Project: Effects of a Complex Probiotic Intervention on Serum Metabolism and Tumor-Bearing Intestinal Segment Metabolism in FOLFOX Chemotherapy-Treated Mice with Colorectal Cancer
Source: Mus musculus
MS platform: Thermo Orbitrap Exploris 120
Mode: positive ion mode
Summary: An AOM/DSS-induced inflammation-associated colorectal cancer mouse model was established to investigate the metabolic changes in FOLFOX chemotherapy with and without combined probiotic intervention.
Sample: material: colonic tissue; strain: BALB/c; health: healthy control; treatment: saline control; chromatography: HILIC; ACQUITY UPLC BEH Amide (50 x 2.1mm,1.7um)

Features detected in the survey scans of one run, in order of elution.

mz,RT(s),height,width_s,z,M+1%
273.090,55,4.2e5,5,-,-
316.284,55,3.2e5,7,-,-
507.269,55,2.5e5,13,-,-
407.240,56,3.3e6,5,1,23
288.155,56,2.6e6,6,1,12
423.214,56,1.8e6,6,1,25
326.111,56,5.0e5,5,-,-
310.137,56,4.4e5,6,-,-
304.284,56,4.2e5,3,-,-
113.046,56,3.3e5,23,-,-
355.248,56,2.8e5,5,-,-
120.055,57,1.9e6,16,1,7
170.092,57,1.8e6,11,1,9
199.999,57,4.2e5,17,-,-
494.361,57,4.1e5,15,1,31
173.107,57,3.6e5,3,-,-
480.345,57,3.2e5,16,-,-
349.154,57,3.0e5,5,-,-
184.003,57,2.7e5,13,-,-
157.170,57,2.5e5,7,-,-
271.140,57,2.3e5,5,-,-
186.221,58,3.0e6,7,1,12
400.342,58,1.1e6,18,1,27
321.059,58,4.5e5,6,-,-
305.086,58,2.9e5,6,-,-
104.992,58,2.5e5,25,-,-
151.061,58,1.3e6,8,1,7
248.124,58,8.3e5,4,-,-
283.103,58,6.2e5,7,-,-
158.165,58,4.5e5,19,-,-
286.080,58,4.3e5,4,-,-
270.106,58,3.6e5,4,-,-
107.967,58,2.6e5,12,-,-
123.941,58,2.4e5,11,-,-
168.025,58,2.2e5,13,-,-
244.129,59,1.8e6,4,1,9
188.201,59,6.0e5,5,-,-
74.060,59,5.5e5,22,-,-
186.076,59,4.7e5,11,-,-
183.061,59,4.4e5,20,-,-
124.024,59,3.3e5,19,-,-
184.928,59,2.6e5,16,-,-
138.055,59,2.6e5,9,-,-
200.996,59,2.4e5,25,-,-
119.081,59,2.4e5,4,-,-
272.160,60,1.7e6,8,1,13
199.001,60,5.5e5,33,-,-
202.216,60,2.6e5,7,-,-
334.155,60,2.4e5,3,-,-
150.112,60,2.0e6,5,1,7
492.345,60,1.6e6,14,1,30
725.560,60,3.2e5,17,1,34
112.050,61,2.7e5,27,-,-
232.129,62,1.8e6,3,-,-
70.029,62,7.0e5,29,-,-
375.130,62,6.9e5,6,1,23
270.085,62,6.1e5,3,-,-
254.111,62,5.4e5,3,-,-
222.020,62,3.6e5,4,-,-
310.116,62,2.7e5,7,-,-
206.046,62,2.6e5,5,-,-
305.153,62,2.6e5,10,-,-
184.064,62,1.9e6,5,1,6
139.050,62,5.3e5,4,-,-
87.055,62,4.4e5,27,-,-
96.922,62,3.3e5,5,-,-
350.211,62,2.5e5,9,-,-
163.050,62,2.4e5,23,-,-
466.329,63,3.4e6,9,1,24
136.062,63,1.6e6,5,1,5
331.205,63,4.6e5,5,1,18
125.071,63,3.6e5,30,-,-
114.091,63,2.6e5,6,-,-
165.066,63,2.3e5,23,-,-
464.314,64,4.6e5,12,1,25
156.984,64,2.5e5,5,-,-
438.298,64,1.6e6,10,1,23
79.230,64,4.3e5,2,-,-
718.021,64,3.8e5,10,-,-
79.008,64,3.7e5,2,-,-
745.093,64,3.3e5,9,-,-
79.452,64,3.1e5,2,-,-
716.024,64,2.9e5,10,-,-
720.019,64,2.5e5,9,-,-
733.996,65,7.5e5,9,-,-
731.999,65,7.0e5,9,-,-
741.098,65,6.5e5,9,-,-
735.993,65,6.3e5,9,-,-
739.101,65,5.7e5,8,-,-
743.096,65,5.2e5,9,-,-
730.002,65,3.2e5,11,-,-
737.104,65,3.0e5,9,-,-
204.097,65,2.5e5,5,-,-
236.113,66,8.8e5,7,1,10
204.086,66,5.8e5,8,-,-
267.058,66,4.6e5,7,-,-
737.990,66,3.7e5,9,-,-
389.056,66,2.7e5,7,-,-
245.077,67,2.2e6,5,1,10
656.069,67,3.9e5,7,-,-
550.063,67,3.0e5,8,-,-
315.106,67,2.6e5,5,-,-
674.095,67,2.4e5,4,-,-
338.050,67,3.6e6,11,-,-
340.047,67,2.7e6,10,-,-
285.047,67,2.7e6,7,-,-
113.034,67,2.6e6,5,1,4
177.043,67,2.3e6,10,-,-
179.040,67,2.1e6,10,-,-
707.075,67,2.0e6,10,1,6
336.053,67,1.8e6,10,-,-
287.044,67,1.7e6,7,-,-
283.050,67,1.6e6,7,-,-
342.044,67,1.2e6,9,-,-
721.054,67,1.2e6,10,-,-
79.230,67,9.2e5,7,-,-
446.053,67,8.2e5,17,1,13
499.057,67,8.1e5,7,-,-
79.008,67,7.7e5,7,-,-
444.056,67,7.4e5,17,1,17
79.452,67,7.2e5,7,-,-
660.063,67,7.0e5,6,-,-
497.060,67,6.7e5,8,-,-
181.037,67,6.6e5,11,-,-
393.050,67,6.0e5,7,-,-
658.066,67,5.9e5,7,-,-
552.060,67,5.9e5,8,-,-
501.054,67,5.7e5,9,-,-
289.041,67,5.4e5,7,-,-
662.060,67,5.2e5,5,-,-
262.103,67,4.7e5,5,-,-
554.057,67,4.4e5,10,1,47
605.063,67,4.2e5,7,1,41
78.786,67,3.9e5,7,-,-
79.674,67,3.8e5,9,-,-
344.041,67,2.9e5,9,-,-
723.052,67,2.8e5,11,-,-
442.059,67,2.8e5,7,-,-
503.051,67,2.7e5,7,-,-
609.057,67,2.6e5,9,-,-
603.066,67,2.5e5,7,1,38
664.058,67,2.4e5,8,-,-
286.103,67,2.4e5,6,-,-
86.060,68,1.4e6,31,1,5
391.053,68,5.8e5,7,-,-
553.058,68,4.2e5,8,-,-
395.047,68,3.2e5,7,-,-
232.044,68,2.6e5,7,-,-
84.081,69,1.0e6,11,1,6
230.046,69,2.4e5,8,-,-
257.113,70,3.3e5,7,-,-
875.071,70,3.3e5,7,-,-
1194.089,71,9.9e5,11,-,-
1192.092,71,8.6e5,11,-,-
1198.082,71,5.7e5,11,-,-
407.240,71,2.3e5,5,-,-
529.338,72,3.6e5,5,-,-
115.069,72,3.1e6,7,-,-
210.134,72,8.6e5,9,-,-
154.073,72,5.5e5,7,-,-
110.035,72,5.1e5,8,-,-
311.040,73,1.2e6,7,1,16
115.063,73,7.3e5,5,-,-
1190.095,73,6.9e5,11,-,-
181.009,73,6.2e5,8,-,-
227.125,73,5.3e5,5,-,-
567.143,73,4.7e5,5,-,-
251.101,73,3.8e5,5,-,-
200.078,73,3.3e5,5,-,-
175.999,73,2.6e5,7,-,-
119.035,74,1.7e6,8,1,8
1196.086,74,9.9e5,11,-,-
178.072,74,4.5e5,8,-,-
409.122,74,3.5e5,4,-,-
331.030,74,2.7e5,6,-,-
431.091,74,2.5e5,4,-,-
821.069,74,2.5e5,11,-,-
196.984,74,5.9e5,7,-,-
819.072,74,2.7e5,16,-,-
160.024,74,2.3e5,7,-,-
404.142,75,9.0e5,6,1,15
160.061,75,3.2e5,8,-,-
1188.096,75,2.9e5,10,-,-
137.034,76,1.7e6,6,1,6
137.088,76,8.4e5,6,-,-
248.124,76,7.1e5,4,-,-
137.026,76,4.8e5,7,-,-
137.083,76,3.3e5,6,-,-
137.001,76,3.1e5,7,-,-
137.028,76,5.1e5,7,-,-
270.106,76,4.6e5,5,-,-
227.970,76,2.7e5,5,-,-
438.379,76,2.2e5,29,-,-
137.062,77,6.1e5,9,-,-
551.061,77,2.9e5,6,-,-
1193.089,77,2.6e5,9,-,-
874.073,78,4.5e5,15,-,-
137.060,78,4.5e5,5,-,-
876.069,78,3.4e5,7,1,69
873.074,79,4.7e5,16,-,-
872.075,79,4.7e5,8,-,-
180.032,80,1.8e6,3,-,-
733.996,80,1.0e6,3,-,-
331.205,80,9.7e5,3,-,-
731.999,80,9.5e5,3,-,-
257.062,80,8.8e5,2,-,-
741.098,80,8.1e5,3,-,-
735.993,80,8.0e5,3,-,-
743.096,80,6.4e5,3,-,-
739.101,80,6.2e5,3,-,-
737.990,80,5.5e5,3,-,-
718.022,80,4.7e5,3,-,-
258.108,80,4.7e5,9,-,-
716.024,80,4.4e5,3,-,-
737.103,80,4.3e5,3,-,-
173.071,80,4.2e5,21,-,-
730.002,80,3.8e5,3,-,-
745.092,80,3.5e5,3,-,-
722.016,80,3.2e5,3,-,-
720.019,80,3.1e5,3,-,-
337.237,80,3.1e5,3,-,-
183.101,80,2.7e5,9,-,-
143.082,80,2.6e5,7,-,-
296.070,80,2.3e5,5,-,-
279.170,81,3.7e6,3,1,16
139.050,81,1.7e6,6,1,8
162.066,81,9.6e5,20,-,-
196.983,81,8.6e5,7,-,-
311.040,81,7.4e5,5,-,-
297.126,81,5.6e5,7,-,-
393.225,81,5.5e5,10,1,25
752.558,81,4.9e5,15,1,47
286.080,81,3.8e5,7,-,-
415.208,81,3.0e5,3,-,-
241.129,81,2.7e5,7,-,-
506.420,81,2.5e5,6,-,-
256.069,81,2.4e5,7,-,-
377.230,81,2.2e5,4,-,-
240.095,81,2.2e5,6,-,-
438.298,82,1.8e6,8,1,23
482.421,82,1.2e6,7,1,33
343.295,82,9.6e5,5,1,22
504.404,82,8.9e5,6,1,39
181.009,82,8.1e5,7,-,-
724.527,82,7.1e5,15,1,38
748.528,82,6.1e5,13,1,52
750.542,82,5.8e5,13,1,49
554.287,82,5.6e5,7,1,33
768.551,82,5.4e5,24,-,-
121.039,82,4.4e5,5,-,-
212.957,82,4.2e5,7,-,-
774.542,82,3.8e5,12,1,55
466.389,82,3.6e5,7,1,37
702.541,82,3.5e5,13,-,-
170.092,82,3.3e5,22,-,-
776.558,82,2.9e5,13,1,51
468.325,82,2.9e5,9,-,-
508.436,82,2.4e5,5,-,-
792.553,82,2.3e5,13,1,49
464.373,82,2.3e5,9,-,-
468.406,82,2.3e5,8,-,-
331.030,82,2.2e5,5,-,-
676.527,82,2.2e5,14,-,-
533.325,82,9.1e5,4,1,31
530.287,82,8.4e5,8,1,26
652.337,82,5.0e5,3,-,-
502.389,82,2.4e5,8,-,-
746.568,82,2.4e5,17,-,-
456.405,83,2.6e6,9,1,32
478.389,83,1.5e6,9,1,36
480.405,83,1.2e6,9,1,36
128.143,83,5.3e5,7,-,-
388.244,83,4.7e5,5,-,-
352.165,83,4.0e5,5,-,-
227.139,84,7.8e5,5,-,-
296.100,84,5.6e5,9,-,-
416.300,84,3.2e5,9,-,-
231.076,84,2.2e5,4,-,-
111.055,84,3.1e6,18,-,-
120.055,84,2.0e6,14,1,8
226.082,84,1.7e6,6,1,12
258.145,84,1.2e6,9,1,14
291.049,84,1.0e6,7,1,12
275.075,84,4.9e5,7,-,-
140.118,84,4.7e5,21,-,-
99.055,84,4.3e5,23,-,-
87.055,84,4.1e5,19,-,-
156.984,84,3.3e5,16,-,-
127.073,84,3.0e5,6,-,-
264.038,85,3.7e5,7,-,-
362.121,85,3.4e5,5,-,-
248.064,85,3.2e5,6,-,-
128.082,85,2.3e5,25,-,-
472.342,86,2.0e6,10,1,32
474.358,86,6.2e5,13,1,32
409.198,86,5.4e5,11,-,-
257.124,86,4.3e5,6,-,-
110.071,86,3.9e5,21,-,-
280.127,86,3.8e5,8,-,-
89.107,86,3.3e5,17,-,-
508.303,86,2.3e5,9,-,-
440.373,86,1.3e6,11,1,31
70.029,86,6.3e5,20,-,-
88.076,86,3.8e5,27,-,-
120.102,86,2.6e5,25,-,-
334.100,87,6.5e5,4,-,-
72.081,87,5.3e5,19,-,-
122.081,87,4.8e5,19,-,-
438.358,87,4.2e5,12,1,30
113.046,87,3.7e5,17,-,-
236.018,87,3.5e5,9,-,-
80.948,87,3.1e5,11,-,-
156.040,87,2.8e5,4,-,-
220.044,87,2.6e5,3,-,-
289.150,87,2.3e5,9,-,-
442.389,88,6.2e5,11,1,28
96.922,88,4.9e5,11,-,-
112.896,88,4.2e5,11,-,-
190.050,88,3.8e5,4,-,-
302.088,88,3.0e5,16,-,-
369.116,88,2.9e5,7,-,-
353.143,88,2.5e5,5,-,-
86.096,88,2.5e5,17,-,-
203.015,88,2.3e5,6,-,-
381.224,88,3.7e5,5,-,-
772.526,88,2.7e5,13,-,-
341.122,89,3.8e5,5,-,-
303.166,89,3.2e5,5,-,-
496.377,89,2.8e5,6,-,-
325.148,89,2.4e5,4,-,-
494.360,90,1.3e6,7,-,-
470.326,90,5.8e5,9,1,32
83.060,90,2.6e6,24,-,-
164.056,90,1.2e6,7,-,-
163.050,90,6.5e5,24,-,-
165.066,90,4.1e5,25,-,-
400.314,90,3.5e5,3,-,-
90.186,91,8.3e5,3,-,-
447.330,91,3.5e5,9,-,-
126.066,91,2.6e5,17,-,-
111.091,91,2.5e5,23,-,-
148.039,91,2.3e5,21,-,-
155.054,92,1.4e6,5,-,-
90.066,92,2.8e5,5,-,-
133.072,92,2.2e6,5,-,-
90.410,92,1.5e6,4,-,-
271.092,92,8.8e5,6,-,-
97.076,92,6.2e5,24,-,-
171.028,92,5.5e5,5,-,-
482.404,92,2.5e5,15,-,-
265.154,93,2.0e6,5,1,14
468.344,93,1.6e6,6,1,28
446.326,93,1.2e6,9,-,-
78.399,93,9.7e5,3,-,-
421.247,93,4.2e5,5,-,-
118.086,93,3.7e5,30,-,-
426.388,93,3.3e5,5,-,-
376.189,93,2.7e5,7,-,-
136.062,94,1.8e6,17,-,-
141.999,94,1.8e6,5,-,-
263.142,94,1.7e6,7,1,11
412.342,94,1.5e6,10,1,30
478.329,94,9.7e5,9,1,29
216.097,94,3.9e5,4,-,-
129.102,94,2.5e5,23,-,-
143.995,94,2.5e5,5,-,-
401.380,94,2.3e5,6,-,-
108.055,94,1.2e6,16,-,-
336.101,94,9.3e5,4,1,20
744.550,94,7.3e5,7,1,33
805.620,94,3.1e5,9,1,61
827.700,94,2.9e5,9,1,52
526.431,94,2.8e5,66,-,-
235.111,94,2.7e5,5,-,-
835.665,95,3.5e6,9,1,49
851.639,95,2.4e6,9,1,51
422.326,95,1.6e6,8,1,27
807.635,95,1.1e6,7,1,62
90.297,95,1.1e6,5,-,-
78.175,95,7.5e5,4,-,-
318.181,95,4.7e5,5,-,-
196.083,95,4.7e5,5,-,-
293.059,95,3.9e5,13,-,-
825.623,95,3.8e5,7,1,43
839.697,95,3.5e5,9,1,56
85.029,95,3.0e5,12,-,-
184.003,95,3.0e5,17,-,-
219.076,95,2.7e5,7,-,-
833.650,96,2.9e6,8,1,56
849.624,96,2.3e6,8,1,55
90.410,96,2.2e6,5,-,-
225.090,96,1.3e6,4,-,-
90.521,96,1.1e6,8,-,-
182.048,96,9.3e5,5,-,-
831.634,96,4.8e5,7,1,45
74.060,96,3.8e5,25,-,-
244.190,96,2.2e5,4,-,-
90.186,96,2.5e6,7,-,-
312.130,96,1.8e6,5,1,13
452.313,96,1.7e6,7,1,21
